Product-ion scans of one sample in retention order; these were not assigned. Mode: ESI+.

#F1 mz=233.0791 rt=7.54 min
#mz	Int.
86.094	9
87.045	14
147.054	11
171.048	4
172.102	7
191.081	6
191.131	10
210.103	14
217.108	7
233.079	100

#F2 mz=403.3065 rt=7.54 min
#mz	Int.
95.051	12
129.100	15
132.985	11
149.045	11
171.138	100
172.138	12
173.143	11
235.813	13
237.216	16
259.107	13
276.180	16
285.208	13
293.098	12
320.199	14
341.250	12
343.008	15
343.104	13
345.055	16
345.158	11
368.336	14
386.246	13
401.314	15

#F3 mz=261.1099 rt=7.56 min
#mz	Int.
126.049	8
139.070	7
143.999	7
149.096	8
161.075	8
162.063	9
165.125	9
180.054	8
184.107	9
201.061	7
203.067	7
207.130	11
227.168	9
244.128	12
244.159	2
261.113	100

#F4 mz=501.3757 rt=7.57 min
#mz	Int.
142.939	58
186.112	62
202.100	60
212.087	68
217.091	64
233.079	67
249.149	70
293.129	66
319.189	79
337.099	60
338.099	81
338.146	78
339.109	58
345.132	66
351.239	64
365.153	71
369.306	75
382.185	68
385.742	58
395.139	58
404.265	66
482.443	100

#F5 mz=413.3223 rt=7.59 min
#mz	Int.
108.072	7
124.127	10
125.979	9
148.989	8
175.110	8
181.093	9
182.127	8
193.023	9
194.094	11
254.101	15
294.116	7
301.151	10
321.302	7
337.178	8
341.221	9
358.305	11
366.172	9
378.327	11
378.733	10
411.214	17
411.258	7
413.323	100

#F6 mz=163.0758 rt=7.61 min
#mz	Int.
105.035	51
134.960	37
157.031	52
163.078	100

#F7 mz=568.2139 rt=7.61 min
#mz	Int.
158.084	21
172.097	27
212.093	17
224.050	17
225.114	15
243.157	15
247.088	18
254.098	26
254.135	18
255.233	19
263.010	21
285.281	19
336.890	16
337.105	100
337.161	18
338.110	24
339.973	18
345.247	21
353.212	16
356.171	19
365.127	22
565.449	16

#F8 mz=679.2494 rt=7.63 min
#mz	Int.
125.059	5
167.039	4
188.032	5
210.034	4
224.044	5
268.259	4
274.156	7
337.108	55
338.103	8
338.739	5
339.116	8
365.133	100
366.139	21
366.215	5
444.323	4
540.944	4
582.239	5
606.659	5
612.520	4
636.306	4
676.678	4
677.461	4

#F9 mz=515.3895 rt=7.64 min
#mz	Int.
118.100	18
133.082	22
135.087	14
177.118	23
251.136	18
256.750	18
265.136	18
267.156	15
268.119	19
271.221	19
283.143	16
293.180	19
314.839	15
351.723	15
361.198	15
392.760	22
400.170	15
445.170	22
456.810	19
488.080	21
492.205	18
515.391	100

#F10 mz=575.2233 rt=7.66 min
#mz	Int.
109.100	15
133.093	24
177.055	17
208.216	15
224.074	16
226.958	19
233.084	20
244.162	17
260.077	17
261.110	100
262.117	24
277.147	16
329.245	17
337.104	59
337.143	15
338.108	17
339.114	15
365.137	62
378.336	20
399.065	15
491.204	16
527.202	15

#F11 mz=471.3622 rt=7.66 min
#mz	Int.
130.058	10
174.135	9
196.174	11
197.136	12
203.053	9
233.067	10
237.118	11
245.949	11
254.095	9
261.109	17
287.172	9
314.148	11
325.314	9
339.105	10
356.283	9
384.135	10
426.337	11
428.322	10
433.216	10
466.851	10
469.326	13
471.367	100

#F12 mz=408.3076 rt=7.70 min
#mz	Int.
94.024	36
105.033	41
136.073	45
136.124	41
149.060	35
155.051	38
164.104	49
193.137	35
198.195	38
217.079	43
221.173	38
250.175	100
251.181	65
291.178	39
294.775	41
296.139	45
340.692	35
351.138	36
353.826	52
365.389	51
390.187	49
406.322	38

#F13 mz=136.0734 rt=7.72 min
#mz	Int.
81.069	23
90.067	23
95.055	23
136.074	100

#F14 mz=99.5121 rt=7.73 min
#mz	Int.
98.000	72
99.510	100

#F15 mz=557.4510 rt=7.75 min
#mz	Int.
113.130	7
129.100	8
196.838	8
227.132	8
244.035	7
261.072	10
279.163	8
301.169	7
301.211	100
302.213	16
303.220	14
304.248	7
306.186	7
357.200	7
361.238	9
427.003	8
449.383	8
511.325	7
537.447	8
554.462	10
555.168	8
555.452	8

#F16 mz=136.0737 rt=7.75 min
#mz	Int.
88.886	9
94.065	15
108.076	21
117.918	21
117.959	33
136.075	100

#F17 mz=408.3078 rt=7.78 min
#mz	Int.
81.022	53
82.945	22
108.039	24
111.115	23
137.079	22
148.028	22
179.145	28
206.116	25
220.162	25
221.175	100
236.159	28
249.108	22
250.175	62
251.176	38
266.170	23
269.864	22
276.065	21
322.327	29
331.218	33
346.145	23
389.194	22
406.362	28

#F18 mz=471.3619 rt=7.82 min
#mz	Int.
153.001	26
177.123	18
185.013	15
196.080	19
202.097	15
213.108	14
251.121	17
254.138	19
257.260	18
268.113	16
280.120	14
293.190	15
337.102	23
338.107	14
340.245	16
345.243	16
401.189	15
428.219	16
429.092	14
469.344	43
469.376	28
471.365	100

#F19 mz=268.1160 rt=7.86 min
#mz	Int.
82.961	14
87.041	14
98.107	17
98.987	20
123.093	17
158.149	17
170.201	22
172.101	88
180.115	26
186.113	63
190.115	19
207.139	18
208.097	13
210.123	18
211.196	20
229.214	21
238.796	18
249.143	19
250.138	13
250.258	15
266.254	15
268.116	100

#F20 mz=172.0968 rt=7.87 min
#mz	Int.
87.043	48
98.058	18
107.086	23
109.102	53
130.160	38
135.112	35
154.962	28
155.113	44
172.093	100

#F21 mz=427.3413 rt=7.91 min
#mz	Int.
93.069	26
107.961	28
109.102	27
110.095	49
119.083	33
137.014	21
153.097	25
167.119	31
189.154	22
201.137	24
244.150	27
245.092	23
266.079	23
301.234	28
311.300	27
337.204	36
343.878	22
368.329	25
377.084	26
379.365	28
425.317	25
427.337	100

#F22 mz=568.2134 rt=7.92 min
#mz	Int.
111.071	14
117.071	11
117.091	12
172.105	10
172.113	10
183.046	11
201.041	10
213.119	11
247.232	11
254.103	32
265.145	11
271.306	11
289.207	11
337.104	100
338.112	23
338.253	12
339.116	10
434.363	10
443.359	11
485.374	13
494.187	12
551.459	11

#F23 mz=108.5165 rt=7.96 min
#mz	Int.
80.867	7
98.013	100
106.328	7

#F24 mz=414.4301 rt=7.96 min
#mz	Int.
81.069	54
82.023	53
133.088	63
141.093	46
142.906	56
143.999	67
172.116	87
188.992	51
193.048	47
194.074	60
224.121	48
240.192	50
241.096	49
251.126	48
301.211	54
313.137	56
320.822	61
359.793	62
366.409	65
378.411	57
396.421	90
414.426	100

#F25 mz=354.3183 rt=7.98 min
#mz	Int.
82.075	17
95.014	19
99.062	35
103.053	14
109.102	15
113.078	33
131.087	43
141.111	14
147.080	16
151.940	17
254.106	17
314.295	18
315.227	17
330.827	18
331.113	17
331.304	75
332.316	20
332.384	19
333.301	16
337.302	15
349.307	20
354.317	100

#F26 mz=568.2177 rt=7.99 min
#mz	Int.
117.091	20
160.082	16
161.080	18
172.093	32
213.119	18
216.128	20
216.795	15
219.258	15
229.111	16
233.079	15
254.100	29
259.055	19
332.011	15
336.091	17
337.103	100
338.108	56
338.150	19
416.992	17
501.355	16
504.454	16
565.370	15
566.406	16

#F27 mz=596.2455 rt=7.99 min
#mz	Int.
101.073	25
152.058	27
198.154	25
205.124	25
226.955	31
253.112	24
254.100	28
255.103	26
281.137	37
282.120	24
283.147	29
284.157	26
329.140	28
337.107	77
363.176	25
365.134	100
366.147	50
368.374	24
382.251	32
409.064	31
442.054	26
472.910	36

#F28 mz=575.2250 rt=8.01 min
#mz	Int.
97.853	19
163.903	16
175.131	19
227.210	19
233.070	19
236.130	19
261.111	42
262.110	34
263.146	37
264.935	16
276.988	16
301.210	13
337.102	100
337.171	17
338.113	41
340.307	15
365.136	31
419.896	14
491.063	18
572.445	13
573.083	18
573.377	13

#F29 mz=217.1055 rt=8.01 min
#mz	Int.
80.949	34
101.073	27
178.090	40
181.008	14
190.137	19
199.089	15
200.112	23
202.119	29
217.103	100

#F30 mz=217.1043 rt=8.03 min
#mz	Int.
85.070	6
101.059	16
121.065	22
144.099	13
146.031	10
158.086	17
159.085	14
160.052	19
162.068	21
166.041	19
171.113	18
174.952	14
175.094	23
181.093	19
183.097	6
198.997	20
201.148	11
217.104	100

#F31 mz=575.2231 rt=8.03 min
#mz	Int.
179.063	26
192.113	27
230.120	23
233.176	22
259.097	23
259.148	21
261.110	31
263.168	23
303.142	23
318.234	24
337.103	100
337.953	29
338.103	31
358.147	26
365.143	50
367.135	29
377.215	22
446.261	20
572.317	19
573.386	50
573.438	24
573.559	24

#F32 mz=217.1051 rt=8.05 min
#mz	Int.
80.953	29
90.975	28
100.096	13
101.059	45
109.073	23
109.102	21
111.858	3
123.018	22
137.072	18
146.055	20
158.079	22
176.090	33
176.111	25
193.026	19
199.103	21
201.080	29
217.102	100

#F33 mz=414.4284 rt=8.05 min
#mz	Int.
90.976	31
97.115	26
103.061	37
116.052	47
123.113	38
158.096	36
194.108	24
254.094	25
257.078	34
295.120	36
301.072	29
302.955	26
357.135	24
366.122	25
366.400	38
378.399	32
380.097	31
380.422	38
382.228	25
396.427	93
397.425	63
414.428	100

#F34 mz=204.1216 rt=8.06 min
#mz	Int.
87.049	53
90.973	23
97.099	45
101.055	7
130.087	31
144.096	7
148.100	47
182.968	31
204.120	100

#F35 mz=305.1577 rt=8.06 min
#mz	Int.
107.086	90
113.096	65
139.985	92
144.938	8
160.072	82
177.023	52
194.232	31
228.184	18
232.075	69
233.146	68
244.125	60
249.145	87
253.084	8
260.921	40
268.262	100
287.080	61
287.128	95
303.138	66

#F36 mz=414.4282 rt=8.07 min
#mz	Int.
109.101	27
133.104	23
173.121	15
182.893	19
195.151	22
205.127	16
256.139	15
283.236	18
297.145	17
301.203	16
310.343	16
321.335	24
352.380	16
366.406	41
373.159	15
376.798	16
378.430	28
396.420	42
396.947	17
397.425	30
412.384	19
414.430	100

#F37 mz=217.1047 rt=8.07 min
#mz	Int.
80.945	21
152.944	14
153.986	14
158.081	27
160.052	15
172.098	10
175.095	26
183.111	16
187.087	15
194.962	11
200.077	21
201.109	14
217.104	100

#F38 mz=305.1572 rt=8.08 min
#mz	Int.
122.841	20
155.069	32
161.141	26
162.910	61
165.107	19
175.121	17
176.048	3
199.159	3
281.032	14
296.217	22
299.233	18
303.121	17
305.154	100

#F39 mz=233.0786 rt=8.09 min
#mz	Int.
87.041	10
106.951	12
112.075	7
151.943	10
158.081	7
172.097	20
173.098	9
195.229	7
233.078	100

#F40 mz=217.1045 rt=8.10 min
#mz	Int.
80.949	31
90.978	22
105.033	31
115.962	33
148.989	23
151.076	25
156.889	8
158.084	22
163.148	29
172.090	21
172.116	26
173.103	26
175.953	20
177.107	26
191.964	23
217.104	100

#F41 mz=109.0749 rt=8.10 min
#mz	Int.
98.016	49
109.077	100

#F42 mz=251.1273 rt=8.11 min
#mz	Int.
83.046	9
97.011	37
113.140	54
136.073	17
139.077	37
145.072	3
149.065	32
150.088	28
150.108	50
165.081	32
166.105	29
177.086	11
184.883	14
191.109	27
193.992	17
194.075	38
210.077	28
225.099	26
234.146	14
251.129	100

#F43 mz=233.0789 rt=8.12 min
#mz	Int.
87.041	7
116.975	7
130.087	7
172.097	32
172.202	2
233.080	100

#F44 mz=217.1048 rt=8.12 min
#mz	Int.
80.947	42
87.041	64
97.038	22
133.934	22
134.162	3
158.078	59
159.103	45
172.098	18
173.103	31
176.098	37
176.949	28
177.125	22
184.105	30
199.117	33
217.107	100

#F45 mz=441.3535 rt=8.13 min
#mz	Int.
101.071	8
126.140	13
172.098	9
173.127	10
208.079	8
209.098	8
210.077	8
212.090	15
247.132	9
248.986	10
255.125	12
308.228	10
327.832	9
350.360	8
352.671	9
368.825	9
389.696	11
423.333	9
424.246	8
439.333	12
439.379	8
441.355	100

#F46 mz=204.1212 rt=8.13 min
#mz	Int.
101.061	24
120.081	23
130.087	49
135.969	24
144.108	14
147.004	10
162.910	24
179.982	19
188.122	23
188.146	23
204.124	100

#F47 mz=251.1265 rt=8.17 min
#mz	Int.
136.071	100
171.108	93
183.100	93
191.092	70
192.122	89
193.085	50
195.095	91
235.136	25

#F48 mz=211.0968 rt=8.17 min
#mz	Int.
92.057	43
123.042	36
127.084	54
130.090	39
136.110	31
149.061	100
150.893	15
153.124	43
154.105	53
156.859	17
166.120	39
168.077	47
169.083	25
170.095	36
175.108	52
177.092	49
179.106	30

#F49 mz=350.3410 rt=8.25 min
#mz	Int.
95.084	51
98.103	44
130.973	46
139.147	37
150.096	28
203.178	33
212.087	39
231.948	36
232.115	24
239.128	44
240.094	53
245.098	18
245.123	20
259.161	44
264.168	33
265.851	35
291.229	31
333.309	34
334.315	31
335.086	29
348.019	19
350.343	100

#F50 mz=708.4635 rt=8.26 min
#mz	Int.
96.923	20
160.042	29
184.895	20
229.153	25
243.154	27
261.120	23
301.763	23
307.192	20
329.801	33
337.916	25
364.952	26
365.136	82
366.137	38
407.092	21
428.182	28
486.356	23
494.227	23
705.483	30
705.807	25
705.987	25
706.497	50
708.464	100

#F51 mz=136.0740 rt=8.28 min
#mz	Int.
83.021	28
95.515	19
120.065	26
136.076	100

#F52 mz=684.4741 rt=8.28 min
#mz	Int.
133.086	48
166.128	40
177.113	31
189.165	31
232.133	38
242.256	41
244.162	33
337.106	100
353.280	48
358.290	31
366.143	37
406.339	32
407.755	31
543.393	32
551.137	35
587.417	36
645.573	36
664.455	37
673.955	36
675.933	33
681.499	43
684.473	97

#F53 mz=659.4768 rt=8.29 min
#mz	Int.
102.071	49
106.951	47
124.081	53
133.087	100
169.096	51
177.868	47
191.043	48
221.148	47
236.207	47
276.151	43
305.159	58
375.203	75
377.211	53
402.293	66
419.236	46
443.933	52
485.339	46
650.948	42
653.938	48
656.522	41
657.371	65
657.496	52

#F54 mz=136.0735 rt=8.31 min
#mz	Int.
120.085	30
136.074	100

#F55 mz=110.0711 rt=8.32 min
#mz	Int.
94.063	14
97.005	40
97.880	18
106.013	30
110.072	100

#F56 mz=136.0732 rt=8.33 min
#mz	Int.
96.077	19
100.981	14
109.037	22
117.957	20
119.059	12
130.098	13
136.076	100

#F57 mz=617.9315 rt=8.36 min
#mz	Int.
175.139	49
191.120	34
214.154	33
247.163	33
283.149	35
297.320	47
307.146	32
320.288	33
333.137	34
337.101	100
358.267	38
479.182	32
523.265	41
539.313	37
577.422	54
588.400	44
595.409	37
598.420	37
610.848	35
615.448	51
616.408	35
617.927	100

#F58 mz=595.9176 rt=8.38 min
#mz	Int.
163.153	41
166.092	49
194.080	37
234.124	33
254.852	38
269.113	42
269.165	34
276.151	34
281.133	63
284.067	42
312.170	36
337.100	88
365.135	100
366.134	55
378.219	34
434.147	36
584.948	38
585.914	40
587.412	54
587.899	39
593.368	36
593.412	51

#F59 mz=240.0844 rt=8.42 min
#mz	Int.
81.073	37
87.047	33
99.050	38
105.035	23
109.101	37
123.117	38
137.135	9
153.067	31
158.081	21
163.074	53
172.101	90
173.104	31
180.083	11
184.210	27
197.167	36
223.099	25
240.081	100

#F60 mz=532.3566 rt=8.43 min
#mz	Int.
133.087	46
135.103	40
140.040	42
165.117	53
166.087	94
229.117	48
254.104	41
261.111	37
277.097	46
277.150	49
337.105	42
337.179	37
338.107	47
365.130	39
443.464	41
456.674	39
472.206	47
474.867	41
481.292	41
494.324	37
530.380	63
532.358	100

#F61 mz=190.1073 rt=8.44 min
#mz	Int.
87.042	35
105.845	13
126.046	15
130.089	29
137.077	16
147.088	11
149.079	15
149.108	17
150.105	18
168.122	9
168.153	9
171.090	14
172.082	12
172.100	12
190.105	100

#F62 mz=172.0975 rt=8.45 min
#mz	Int.
87.044	100
114.090	37

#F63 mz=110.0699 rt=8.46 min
#mz	Int.
87.508	31
92.050	18
99.510	20
108.519	24
110.072	100

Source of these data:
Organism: Homo sapiens
Mass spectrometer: maXis (Bruker Daltonics maXis series)
Preparation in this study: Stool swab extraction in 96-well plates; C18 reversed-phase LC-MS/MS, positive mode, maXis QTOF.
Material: human stool
Data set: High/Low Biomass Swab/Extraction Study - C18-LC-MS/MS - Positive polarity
